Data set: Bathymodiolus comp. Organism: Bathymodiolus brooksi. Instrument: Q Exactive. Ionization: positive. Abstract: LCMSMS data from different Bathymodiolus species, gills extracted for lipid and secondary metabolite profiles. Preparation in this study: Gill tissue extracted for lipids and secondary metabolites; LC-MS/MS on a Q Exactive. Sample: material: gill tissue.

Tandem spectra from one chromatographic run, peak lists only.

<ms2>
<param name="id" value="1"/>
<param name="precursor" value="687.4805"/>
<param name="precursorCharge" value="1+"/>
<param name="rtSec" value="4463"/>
<MZ>687.4815 169.9951 90.9770 226.9513 158.9640 216.9227 218.9206 80.9485 151.9848 59.0500 82.9454 375.0262 157.0342 527.7577 437.2612 243.1089 168.8569 121.1012</MZ>
<height>100 22 14 10 9 7 6 5 4 2 2 1 1 1 1 1 1 1</height>
</ms2>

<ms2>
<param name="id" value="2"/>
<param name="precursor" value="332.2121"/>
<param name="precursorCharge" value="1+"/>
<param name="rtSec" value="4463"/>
<MZ>332.2121 270.2697 269.2666 98.9845 268.2632 271.2723 322.9016 80.9484 272.2211 131.9875 240.2678 85.9457 102.9485 308.8090 144.9588 254.2106 248.1025 130.9794</MZ>
<height>100 28 8 4 3 3 1 1 1 1 1 1 1 1 1 1 1 1</height>
</ms2>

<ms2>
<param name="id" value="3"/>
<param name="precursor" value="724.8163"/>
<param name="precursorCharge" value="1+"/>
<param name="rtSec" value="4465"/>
<MZ>482.7541 468.7381 90.9771 454.7236 226.9518 576.7097 216.9229 562.6906 158.9640 504.7818 556.7172 590.7229 505.7495 198.9566 549.8128 502.7440 80.9484 484.7340</MZ>
<height>100 87 76 65 44 43 37 37 32 30 30 29 26 23 23 21 21 20</height>
</ms2>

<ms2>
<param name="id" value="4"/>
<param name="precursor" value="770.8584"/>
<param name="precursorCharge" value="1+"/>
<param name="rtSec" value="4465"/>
<MZ>226.9514 482.7537 496.7702 468.7384 90.9770 184.0731 158.9641 216.9225 572.8206 498.7475 497.7706 516.7579 558.8046 80.9483 495.7749 483.7556 480.7576 481.7582</MZ>
<height>100 96 67 39 36 28 27 19 15 13 11 11 9 9 8 8 8 7</height>
</ms2>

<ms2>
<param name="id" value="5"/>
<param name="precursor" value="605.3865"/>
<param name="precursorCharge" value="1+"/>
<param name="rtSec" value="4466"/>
<MZ>605.3870 216.9227 90.9771 80.9483 226.9515 158.9644 206.8939 128.9534 218.9195 257.0455 500.0637 395.8864</MZ>
<height>100 12 10 7 4 4 1 1 1 1 1 1</height>
</ms2>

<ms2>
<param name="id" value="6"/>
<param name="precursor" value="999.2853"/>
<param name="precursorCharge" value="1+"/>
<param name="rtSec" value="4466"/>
<MZ>999.2885 90.9771 226.9514 158.9641 216.9230 80.9484 146.9820 786.5021 687.4793 443.0142 497.9262 167.9799 239.0964 546.8366 659.1677 218.9220 210.1686 225.0434</MZ>
<height>100 63 61 47 25 19 10 9 9 5 5 5 5 5 5 4 4 4</height>
</ms2>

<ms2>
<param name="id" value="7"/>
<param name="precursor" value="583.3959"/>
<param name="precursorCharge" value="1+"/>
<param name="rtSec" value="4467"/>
<MZ>583.3967 90.9771 515.2640 226.9511 158.9640 80.9484 107.9672 216.9238 62.9822 82.9456 243.9421 101.0600 168.8237 306.2436 54.9766</MZ>
<height>100 18 11 11 9 7 4 2 2 2 1 1 1 1 1</height>
</ms2>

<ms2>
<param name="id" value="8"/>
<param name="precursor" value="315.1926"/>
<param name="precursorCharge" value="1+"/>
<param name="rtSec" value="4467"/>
<MZ>254.2117 254.2480 269.2668 163.0054 240.2323 102.9484 255.2153 90.9771 144.9952 255.1568 270.2426 116.9641 62.9823 84.0811 268.2636 308.8085 270.2701 51.9407</MZ>
<height>100 52 38 9 8 8 7 7 6 6 6 5 5 5 5 5 5 5</height>
</ms2>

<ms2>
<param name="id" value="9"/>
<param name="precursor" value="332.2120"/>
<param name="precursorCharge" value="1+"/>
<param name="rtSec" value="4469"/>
<MZ>332.2121 270.2696 269.2666 268.2631 271.2727 98.9845 80.9483 322.9014 272.2215 240.2691 321.9075 132.9585 116.9639 131.9878 91.0545 85.9460</MZ>
<height>100 27 9 3 3 3 1 1 1 1 1 1 1 1 1 1</height>
</ms2>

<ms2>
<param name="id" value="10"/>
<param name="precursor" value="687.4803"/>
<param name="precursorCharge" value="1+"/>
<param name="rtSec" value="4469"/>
<MZ>687.4807 169.9951 90.9769 226.9516 158.9639 218.9196 216.9222 80.9483 151.9854 82.9455 198.9571 95.0863 495.0113 62.9823 513.7687 96.0215 535.2799 280.9671</MZ>
<height>100 20 16 10 9 9 9 7 3 2 2 1 1 1 1 1 1 1</height>
</ms2>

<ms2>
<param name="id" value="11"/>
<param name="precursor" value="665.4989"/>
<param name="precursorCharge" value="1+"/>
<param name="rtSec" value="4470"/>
<MZ>148.0133 558.4851 540.4746 130.0029 559.4875 90.9771 541.4783 226.9509 158.9640 198.9568 66.9080 80.9484 216.9228 548.6777 101.9716 500.4791</MZ>
<height>100 80 61 21 13 11 11 7 6 6 5 4 4 4 3 2</height>
</ms2>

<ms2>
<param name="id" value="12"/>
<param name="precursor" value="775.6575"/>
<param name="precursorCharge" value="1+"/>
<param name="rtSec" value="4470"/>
<MZ>465.3702 90.9771 226.9507 466.3715 164.0084 146.9817 158.9639 184.0734 120.9665 216.9230 80.9483 86.0969 81.0705 218.9204 634.5280 67.0549</MZ>
<height>100 15 13 11 10 10 9 8 7 7 7 3 3 2 2 2</height>
</ms2>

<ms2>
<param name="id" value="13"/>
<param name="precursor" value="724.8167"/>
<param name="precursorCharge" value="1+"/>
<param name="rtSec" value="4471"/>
<MZ>468.7376 482.7541 90.9770 454.7227 158.9640 576.7079 226.9516 504.7762 590.7231 562.6930 216.9232 80.9484 548.6761 484.7363 592.7013 556.7172 518.7949 505.7538</MZ>
<height>100 97 69 60 41 39 38 34 32 27 25 23 20 20 19 19 18 17</height>
</ms2>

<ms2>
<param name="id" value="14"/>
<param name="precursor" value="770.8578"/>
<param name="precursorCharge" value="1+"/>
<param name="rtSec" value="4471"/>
<MZ>482.7537 226.9515 496.7697 90.9771 158.9639 468.7379 184.0734 216.9228 572.8231 516.7627 80.9483 483.7560 498.7496 454.7207 481.7596 497.7702 480.7565 495.7722</MZ>
<height>100 97 82 39 38 33 31 21 17 13 13 12 11 10 9 9 9 8</height>
</ms2>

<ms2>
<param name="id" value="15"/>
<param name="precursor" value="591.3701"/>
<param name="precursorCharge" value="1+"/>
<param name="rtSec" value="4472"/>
<MZ>591.3697 90.9771 158.9638 66.9944 80.9482 387.0120 226.9502 216.9213 545.3637 82.9449 375.0210 89.0597 454.9973 429.2820 294.2787 282.8520</MZ>
<height>100 13 7 7 6 6 5 5 4 2 2 1 1 1 1 1</height>
</ms2>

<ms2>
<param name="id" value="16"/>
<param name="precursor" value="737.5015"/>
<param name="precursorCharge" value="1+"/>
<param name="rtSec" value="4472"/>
<MZ>737.5011 90.9771 226.9513 158.9639 216.9236 80.9483 120.9666 164.0087 595.4666 596.4753 496.7320 218.9207 494.7392 62.9824 471.2384 330.1666 439.9196 59.0498</MZ>
<height>100 17 10 9 6 6 5 4 2 2 2 1 1 1 1 1 1 1</height>
</ms2>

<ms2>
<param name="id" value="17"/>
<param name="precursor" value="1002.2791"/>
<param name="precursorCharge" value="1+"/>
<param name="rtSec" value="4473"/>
<MZ>90.9771 226.9512 158.9639 1002.2809 216.9230 687.4794 80.9485 732.4509 352.8999 786.4956 146.9816 983.4922 218.9204 830.9274 822.2261 877.3422 951.1636 167.9796</MZ>
<height>100 86 73 54 42 24 24 21 11 11 8 7 6 6 6 5 5 5</height>
</ms2>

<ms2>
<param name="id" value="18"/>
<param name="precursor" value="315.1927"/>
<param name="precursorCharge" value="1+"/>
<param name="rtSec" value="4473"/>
<MZ>254.2116 254.2478 269.2666 163.0056 102.9485 116.9639 240.2321 255.2141 62.9825 255.1564 144.9950 90.9771 268.2637 270.2421 270.2697 308.8076 84.0812 220.8835</MZ>
<height>100 55 37 10 8 7 7 6 6 6 6 5 5 5 5 5 5 4</height>
</ms2>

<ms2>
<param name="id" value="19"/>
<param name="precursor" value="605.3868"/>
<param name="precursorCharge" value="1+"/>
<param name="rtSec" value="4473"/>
<MZ>605.3868 216.9224 90.9770 80.9484 226.9517 158.9642 206.8942 128.9536 405.8726 82.9455 423.8891 339.8409</MZ>
<height>100 11 9 6 4 4 2 1 1 1 1 1</height>
</ms2>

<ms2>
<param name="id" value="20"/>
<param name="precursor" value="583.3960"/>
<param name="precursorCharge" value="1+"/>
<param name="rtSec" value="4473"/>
<MZ>583.3960 90.9769 226.9510 158.9635 80.9483 515.2632 437.9194 101.0599 82.9454 107.9671 445.7287 243.9414 461.6906 427.9329 183.7939 62.8990</MZ>
<height>100 15 9 7 6 6 2 2 2 1 1 1 1 1 1 1</height>
</ms2>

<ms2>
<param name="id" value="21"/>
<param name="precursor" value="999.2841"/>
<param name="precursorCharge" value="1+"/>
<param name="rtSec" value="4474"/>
<MZ>999.2878 90.9772 158.9637 226.9516 216.9224 80.9484 687.4758 146.9816 786.4966 167.0555 82.9455 748.2872 625.0575 96.1152 387.9372 226.0445 218.9190 86.0971</MZ>
<height>100 54 34 34 22 12 7 7 6 5 5 3 3 3 3 3 3 3</height>
</ms2>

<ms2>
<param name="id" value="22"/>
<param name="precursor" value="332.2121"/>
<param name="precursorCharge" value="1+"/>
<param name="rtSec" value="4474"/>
<MZ>332.2123 270.2698 269.2669 98.9845 268.2632 271.2729 322.9021 80.9484 272.2209 132.9587 240.2681 85.9459 321.9062 144.9589 130.9796 102.9483 103.9562</MZ>
<height>100 28 8 4 3 3 1 1 1 1 1 1 1 1 1 1 1</height>
</ms2>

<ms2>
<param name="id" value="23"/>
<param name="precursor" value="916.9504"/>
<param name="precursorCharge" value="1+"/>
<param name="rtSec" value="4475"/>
<MZ>226.9510 90.9770 395.8861 158.9637 146.9816 409.9019 216.9228 381.8707 337.8434 454.8081 319.8328 86.0972 364.7399 80.9484 383.1820 323.8278 167.9798 687.4783</MZ>
<height>100 82 72 64 50 41 38 34 13 12 12 11 10 9 9 8 8 7</height>
</ms2>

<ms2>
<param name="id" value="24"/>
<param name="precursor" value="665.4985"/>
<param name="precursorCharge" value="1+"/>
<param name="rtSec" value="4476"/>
<MZ>148.0132 558.4851 540.4747 130.0028 559.4891 90.9771 541.4797 226.9507 198.9564 158.9638 548.6784 216.9227 80.9484 500.4836 562.6869 101.9719 530.6664 549.6716</MZ>
<height>100 83 61 23 11 10 10 7 6 6 6 4 4 3 3 3 2 2</height>
</ms2>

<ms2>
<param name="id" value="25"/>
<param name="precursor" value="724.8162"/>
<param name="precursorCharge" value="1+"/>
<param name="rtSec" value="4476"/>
<MZ>468.7383 482.7539 454.7227 90.9770 226.9519 158.9639 66.9063 590.7206 504.7794 576.7066 562.6915 216.9229 544.7884 80.9483 484.7331 548.6759 556.7181 519.7656</MZ>
<height>100 89 56 47 40 35 33 30 30 28 27 27 21 20 20 19 18 18</height>
</ms2>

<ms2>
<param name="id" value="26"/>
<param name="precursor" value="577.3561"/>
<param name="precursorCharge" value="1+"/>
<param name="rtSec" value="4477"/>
<MZ>577.3535 90.9771 158.9640 226.9525 80.9484 383.0128 216.9215 487.3181 198.9550 440.9747 517.3303 505.3305 188.9264 383.1854 348.0338 294.9552 95.0857 287.1450</MZ>
<height>100 22 14 6 4 4 2 1 1 1 1 1 1 1 1 1 1 1</height>
</ms2>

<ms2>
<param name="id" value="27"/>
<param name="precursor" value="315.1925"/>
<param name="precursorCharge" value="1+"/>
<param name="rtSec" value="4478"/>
<MZ>254.2117 254.2479 269.2665 163.0056 102.9483 255.2141 240.2331 116.9639 144.9953 270.2427 268.2633 308.8073 62.9823 255.1574 90.9771 270.2705 84.0813 197.9203</MZ>
<height>100 48 42 9 9 7 7 6 6 5 5 5 5 5 5 4 4 4</height>
</ms2>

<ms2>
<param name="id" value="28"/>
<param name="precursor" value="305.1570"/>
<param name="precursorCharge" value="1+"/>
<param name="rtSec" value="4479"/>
<MZ>305.1557 90.9771 111.1170 254.8876 236.8778 220.8837 219.8755 208.8828 226.8931 243.2410 247.8714 209.8920 69.0705 225.8862 51.9407 102.9484 247.0621 191.8807</MZ>
<height>100 91 10 9 9 7 6 6 5 5 4 4 4 4 4 4 3 3</height>
</ms2>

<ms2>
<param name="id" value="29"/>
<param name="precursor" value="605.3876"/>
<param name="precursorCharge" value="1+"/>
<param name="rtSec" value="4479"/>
<MZ>605.3866 216.9226 90.9770 80.9484 226.9512 158.9641 206.8939 128.9533 367.8210 348.0371 218.9199 240.9128 62.9823</MZ>
<height>100 12 6 6 4 3 3 1 1 1 1 1 1</height>
</ms2>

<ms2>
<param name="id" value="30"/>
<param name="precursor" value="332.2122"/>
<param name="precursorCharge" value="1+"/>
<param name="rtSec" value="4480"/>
<MZ>332.2122 270.2697 269.2667 271.2724 268.2632 98.9845 322.9027 80.9483 272.2211 132.9587 240.2680 103.9561 119.9509 248.1016 308.8070 130.9794</MZ>
<height>100 27 8 4 3 3 1 1 1 1 1 1 1 1 1 1</height>
</ms2>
